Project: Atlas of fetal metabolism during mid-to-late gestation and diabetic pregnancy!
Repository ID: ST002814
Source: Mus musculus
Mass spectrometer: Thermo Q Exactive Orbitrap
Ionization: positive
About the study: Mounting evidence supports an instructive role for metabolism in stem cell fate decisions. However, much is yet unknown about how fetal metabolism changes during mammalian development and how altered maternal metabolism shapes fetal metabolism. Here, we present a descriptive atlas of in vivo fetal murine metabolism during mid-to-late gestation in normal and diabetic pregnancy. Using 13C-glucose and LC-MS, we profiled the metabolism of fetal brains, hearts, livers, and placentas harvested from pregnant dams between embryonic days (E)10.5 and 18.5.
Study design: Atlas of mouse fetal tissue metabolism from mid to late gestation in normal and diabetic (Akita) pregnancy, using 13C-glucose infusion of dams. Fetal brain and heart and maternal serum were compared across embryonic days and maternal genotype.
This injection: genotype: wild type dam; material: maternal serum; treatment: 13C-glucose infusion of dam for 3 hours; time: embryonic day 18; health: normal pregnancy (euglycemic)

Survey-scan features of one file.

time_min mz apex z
12.43 101.071 8.0e3 -
12.49 175.112 2.6e5 -
12.49 175.110 2.6e5 -
12.49 386.205 2.4e5 1
12.49 175.178 1.8e5 -
12.49 158.092 1.5e5 1
12.49 175.133 1.1e5 -
12.49 175.108 8.2e4 -
12.49 175.102 8.1e4 -
12.49 175.106 7.5e4 -
12.49 175.152 6.7e4 -
12.49 343.205 6.6e4 -
12.49 365.187 5.6e4 -
12.49 213.074 5.3e4 -
12.49 212.012 3.7e4 -
12.49 213.094 2.2e4 -
12.49 280.161 1.4e4 -
12.49 177.112 1.4e4 -
12.49 212.073 9.1e3 -
12.49 247.042 8.7e3 -
12.54 349.229 1.5e5 1
12.54 371.211 1.0e5 1
12.54 219.108 9.0e4 -
12.54 70.065 5.7e4 -
12.54 295.076 4.8e4 -
12.54 130.097 3.6e4 -
12.54 179.090 2.5e4 -
12.54 112.087 2.4e4 -
12.54 393.193 2.2e4 -
12.54 317.058 2.2e4 -
12.54 235.056 1.9e4 -
12.54 475.038 1.8e4 -
12.54 199.169 1.5e4 -
12.54 227.211 1.3e4 -
12.54 235.097 1.1e4 -
12.54 141.091 1.1e4 -
12.54 160.133 1.0e4 -
12.54 186.106 9.2e3 -
12.54 220.181 8.1e3 -
12.54 201.159 7.9e3 -
12.60 175.094 2.7e5 1
12.60 175.181 2.3e5 1
12.60 175.059 2.0e5 1
12.60 175.125 1.5e5 -
12.60 219.082 1.3e5 -
12.60 175.129 8.3e4 -
12.60 201.115 2.3e4 -
12.60 408.187 1.6e4 -
12.60 157.108 1.4e4 -
12.60 106.086 1.3e4 -
12.60 193.133 1.3e4 -
12.60 200.183 9.0e3 -
12.60 189.148 8.4e3 -
12.65 175.141 2.1e5 -
12.65 253.095 2.1e4 -
12.65 180.159 1.8e4 -
12.65 391.051 1.4e4 -
12.65 259.074 1.2e4 -
12.65 447.345 9.0e3 -
12.71 156.101 1.2e4 -
12.71 290.268 1.1e4 -
12.71 176.092 1.1e4 -
12.71 196.080 9.2e3 -
12.76 158.081 1.8e4 -
12.76 128.107 9.3e3 -
12.82 144.982 3.5e4 -
12.82 169.133 1.4e4 -
12.82 176.961 1.1e4 -
12.82 401.246 8.3e3 -
12.82 184.133 8.3e3 -
12.88 244.932 1.5e4 -
12.88 169.122 1.5e4 -
12.88 212.108 1.2e4 -
12.88 173.136 1.2e4 -
12.88 336.914 9.3e3 -
12.88 183.101 7.9e3 -
12.88 280.934 7.7e3 -
12.88 186.112 7.7e3 -
12.93 313.982 2.8e4 -
12.93 190.131 1.5e4 -
12.93 211.116 1.5e4 -
12.93 189.105 1.0e4 -
12.93 189.066 9.4e3 -
12.93 380.893 9.3e3 -
12.93 144.113 7.8e3 -
12.93 145.097 6.6e3 -
13.05 146.980 1.6e4 -
13.05 189.203 7.8e3 -
13.05 392.286 7.3e3 -
13.05 312.986 6.3e3 -
13.05 189.123 6.1e3 -
13.10 147.088 1.2e4 -
13.10 295.972 9.4e3 -
13.10 297.040 6.9e3 -
13.10 385.027 6.4e3 -
13.10 401.886 5.7e3 -
13.16 147.132 4.0e4 -
13.16 357.972 8.5e3 -
13.22 396.914 2.4e4 -
13.22 148.118 7.9e3 -
13.28 391.959 2.9e4 -
13.28 416.026 9.0e3 -
13.28 148.060 8.9e3 -
13.28 201.112 6.4e3 -
13.28 112.076 6.3e3 -
13.28 144.138 6.0e3 -
13.34 365.205 6.7e3 -
13.34 194.138 6.1e3 -
13.34 147.101 5.2e3 -
13.39 212.178 3.3e4 -
13.45 322.909 2.5e4 -
13.45 318.937 2.0e4 -
13.45 212.115 9.4e3 -
13.45 321.913 7.0e3 -
13.45 198.112 6.3e3 -
13.45 189.148 6.2e3 -
13.45 344.891 5.4e3 -
13.51 212.136 1.1e4 -
13.51 395.918 8.6e3 -
13.51 434.037 8.0e3 -
13.51 332.053 7.7e3 -
13.51 199.997 6.4e3 -
13.57 198.943 1.3e4 -
13.57 256.174 6.8e3 -
13.57 262.943 6.6e3 -
13.57 195.065 6.1e3 -
13.57 212.118 5.9e3 -
13.63 400.886 2.5e4 -
13.63 195.087 1.4e4 -
13.63 402.874 9.2e3 -
13.63 212.073 8.9e3 -
13.63 244.190 8.4e3 -
13.69 175.056 4.0e4 -
13.69 217.179 8.4e3 -
13.69 300.843 7.5e3 -
13.69 171.089 7.1e3 -
13.69 224.128 6.1e3 -
13.69 177.054 5.8e3 -
13.69 167.106 5.8e3 -
13.75 257.932 1.9e5 -
13.75 262.887 7.4e4 -
13.75 274.958 6.9e4 -
13.75 279.914 4.4e4 -
13.75 284.869 4.0e4 -
13.75 434.890 3.3e4 -
13.75 417.864 1.5e4 -
13.75 439.846 1.2e4 -
13.75 306.851 1.1e4 -
13.75 325.895 1.0e4 -
13.75 399.889 7.6e3 -
13.75 444.801 6.9e3 -
13.75 151.086 5.1e3 -
13.80 175.112 2.5e4 -
13.80 244.117 7.5e3 -
13.80 278.861 6.3e3 -
13.80 104.099 5.2e3 -
13.86 212.058 2.5e4 -
13.86 86.060 1.7e4 -
13.86 204.122 9.7e3 -
13.86 257.168 8.5e3 -
13.86 202.107 6.2e3 -
13.86 198.148 5.5e3 -
13.92 337.898 1.4e5 -
13.92 315.079 1.4e5 1
13.92 354.924 9.9e4 -
13.92 76.040 4.9e4 -
13.92 342.853 4.3e4 -
13.92 359.880 4.1e4 -
13.92 364.835 3.8e4 -
13.92 315.157 2.8e4 -
13.92 257.148 1.6e4 -
13.92 136.042 1.5e4 -
13.92 216.019 1.4e4 -
13.92 175.096 1.1e4 -
13.92 230.990 7.3e3 -
13.92 380.809 6.9e3 -
13.92 89.071 6.7e3 -
13.92 286.200 5.4e3 -
13.92 382.199 5.4e3 -
13.92 226.097 5.3e3 -
13.92 154.086 4.1e3 -
13.98 212.084 3.2e4 -
13.98 386.817 1.1e4 -
13.98 251.069 7.6e3 -
13.98 118.052 6.8e3 -
13.98 274.273 5.5e3 -
13.98 229.154 5.1e3 -
13.98 344.891 4.9e3 -
14.04 212.013 4.1e4 -
14.04 212.061 3.7e4 -
14.04 240.141 2.7e4 -
14.04 138.055 5.3e3 -
14.04 161.092 5.1e3 -
14.04 278.210 4.6e3 -
14.04 216.122 4.4e3 -
14.10 164.091 1.7e4 -
14.10 158.922 1.2e4 -
14.10 173.080 7.1e3 -
14.10 180.101 5.9e3 -
14.10 189.113 5.3e3 -
14.10 150.076 5.1e3 -
14.15 246.133 9.1e3 -
14.15 235.117 6.4e3 -
14.15 144.138 5.1e3 -
14.21 122.081 4.2e4 -
14.21 342.201 8.8e3 -
14.27 212.127 3.9e4 -
14.27 212.086 3.6e4 -
14.27 190.143 6.5e3 -
14.27 104.082 6.0e3 -
14.27 113.071 5.6e3 -
14.27 201.123 5.5e3 -
14.27 188.091 4.4e3 -
14.27 243.136 4.1e3 -
14.33 212.130 4.0e4 -
14.33 212.064 2.9e4 -
14.33 122.060 8.0e3 -
14.33 118.072 5.6e3 -
14.33 134.081 5.5e3 -
14.39 105.074 2.0e4 -
14.39 212.111 9.0e3 -
14.39 118.051 6.5e3 -
14.45 212.174 3.3e4 -
14.45 212.016 2.3e4 -
14.45 330.072 4.8e3 -
14.45 215.102 4.3e3 -
14.51 151.086 4.7e3 -
14.57 212.081 1.3e4 -
14.57 212.052 1.2e4 -
14.57 278.902 6.3e3 -
14.57 171.172 6.1e3 -
14.57 118.120 5.2e3 -
14.63 194.084 1.7e5 -
14.63 117.070 1.0e4 -
14.63 212.116 9.0e3 -
14.63 206.102 5.1e3 -
14.63 200.164 4.5e3 -
14.63 447.924 4.5e3 -
14.63 288.195 4.3e3 -
14.63 251.993 4.1e3 -
14.69 212.061 3.9e4 -
14.69 212.074 1.2e4 -
14.69 173.128 7.4e3 -
14.69 104.059 5.6e3 -
14.74 275.977 9.6e3 -
14.74 274.175 7.3e3 -
14.74 256.174 6.3e3 -
14.74 284.294 5.1e3 -
14.74 169.085 4.6e3 -
14.74 300.200 4.1e3 -
14.80 311.944 1.3e4 -
14.80 185.117 5.7e3 -
14.80 412.887 5.1e3 -
14.80 468.853 4.7e3 -
14.86 346.981 4.4e4 1
14.86 373.944 2.1e4 -
14.86 212.125 2.1e4 -
14.86 454.867 1.3e4 -
14.86 221.016 1.2e4 -
14.86 541.041 5.9e3 -
14.86 379.898 5.2e3 -
14.92 220.925 2.8e4 -
14.92 218.936 8.4e3 -
14.92 284.196 7.5e3 -
14.92 355.943 6.5e3 -
14.92 390.011 5.0e3 -
14.92 445.054 4.7e3 -
14.98 277.094 9.8e3 -
14.98 331.943 7.8e3 -
14.98 150.026 5.3e3 -
14.98 367.910 5.2e3 -
14.98 160.108 4.4e3 -
15.04 378.899 3.1e4 -
15.04 370.981 2.5e4 -
15.04 277.956 1.6e4 -
15.04 432.886 1.3e4 -
15.04 545.997 1.0e4 -
15.04 313.954 8.8e3 -
15.04 354.034 8.8e3 -
15.04 352.936 8.0e3 -
15.04 212.078 7.6e3 -
15.04 313.933 6.8e3 -
15.04 347.965 6.0e3 -
15.04 91.054 5.2e3 -
15.04 309.164 5.1e3 -
15.04 188.091 4.5e3 -
15.04 335.944 4.5e3 -
15.04 185.092 4.0e3 -
15.10 261.120 4.1e4 1
15.10 250.993 4.1e4 -
15.10 375.936 3.7e4 1
15.10 251.977 2.8e4 -
15.10 269.004 1.5e4 -
15.10 427.931 6.9e3 -
15.10 104.043 6.7e3 -
15.10 453.879 4.9e3 -
15.10 171.053 4.8e3 -
15.15 193.094 9.1e4 1
15.15 209.068 4.4e4 -
15.15 198.000 3.8e4 -
15.15 280.983 1.2e4 -
15.15 352.970 1.0e4 -
15.15 390.876 7.4e3 -
15.15 308.998 7.2e3 -
15.15 352.919 6.9e3 -
15.15 118.052 6.5e3 -
15.15 195.977 5.1e3 -
15.15 556.852 5.0e3 -
15.15 394.967 4.6e3 -
15.15 216.122 4.1e3 -
15.15 215.157 4.0e3 -
15.22 233.967 2.0e4 -
15.22 256.983 1.3e4 -
15.22 216.047 1.1e4 -
15.22 240.047 1.0e4 -
15.22 199.980 8.2e3 -
15.22 414.875 5.9e3 -
15.22 496.868 5.4e3 -
15.22 572.824 4.7e3 -
15.22 204.159 4.3e3 -
15.27 257.966 1.0e4 -
15.27 275.942 5.6e3 -
15.27 471.882 4.4e3 -
15.27 99.055 3.9e3 -
15.33 197.016 7.9e4 -
15.33 351.936 5.3e4 -
15.33 274.993 3.7e4 -
15.33 294.024 1.2e4 -
15.33 223.979 7.3e3 -
15.33 155.990 6.6e3 -
15.33 377.924 6.5e3 -
15.33 235.977 6.4e3 -
15.33 289.933 5.5e3 -
15.33 198.123 5.1e3 -
15.39 297.959 4.7e4 -
15.39 173.016 1.9e4 -
15.39 236.072 1.8e4 -
15.39 450.009 6.2e3 -
15.39 118.120 4.8e3 -
15.39 353.933 4.6e3 -
15.39 187.096 4.5e3 -
15.39 221.979 4.4e3 -
15.39 180.101 4.3e3 -
15.39 168.096 4.3e3 -
15.45 273.959 6.9e4 -
15.45 418.891 4.1e4 1
15.45 452.879 2.5e4 -
15.45 212.010 1.6e4 -
15.45 316.990 8.0e3 -
15.45 156.002 7.1e3 -
15.45 335.156 6.7e3 -
15.45 299.956 5.1e3 -
15.51 174.000 1.9e4 -
15.51 257.152 1.4e4 -
15.51 476.850 8.7e3 -
15.51 102.013 6.2e3 -
15.51 200.128 5.5e3 -
15.57 274.943 2.2e4 -
15.57 126.052 2.1e4 -
15.57 438.839 1.6e4 -
15.57 142.938 7.6e3 -
15.57 434.865 7.3e3 -
15.57 272.032 5.1e3 -
15.57 180.002 4.9e3 -
15.57 220.177 4.1e3 -
15.57 188.091 4.0e3 -
15.62 143.039 1.4e5 1
15.62 142.948 8.7e4 -
15.62 250.050 7.5e4 1
15.62 119.039 7.4e4 -
15.62 374.902 4.5e4 1
15.62 219.982 4.5e4 -
15.62 202.068 4.3e4 1
15.62 212.059 2.7e4 -
15.62 212.178 2.5e4 -
15.62 203.052 1.8e4 -
15.62 300.921 1.6e4 -
15.62 120.023 1.3e4 -
15.62 536.861 1.2e4 -
15.62 163.029 1.1e4 -
15.62 222.945 9.8e3 -
15.62 142.026 9.7e3 -
15.62 538.837 8.6e3 -
15.62 208.088 8.6e3 -
15.62 164.920 8.0e3 -
15.62 173.117 8.0e3 -
15.62 218.042 6.6e3 -
15.62 298.958 5.7e3 -
15.62 205.118 5.2e3 -
15.62 442.862 4.1e3 -
15.62 262.906 4.1e3 -
15.62 300.200 4.0e3 -
15.62 315.148 3.8e3 -
15.69 344.891 5.2e3 -
15.69 151.086 4.8e3 -
15.74 162.070 1.3e4 -
15.74 180.903 1.2e4 -
15.74 212.137 9.5e3 -
15.74 462.881 6.3e3 -
15.74 275.956 5.8e3 -
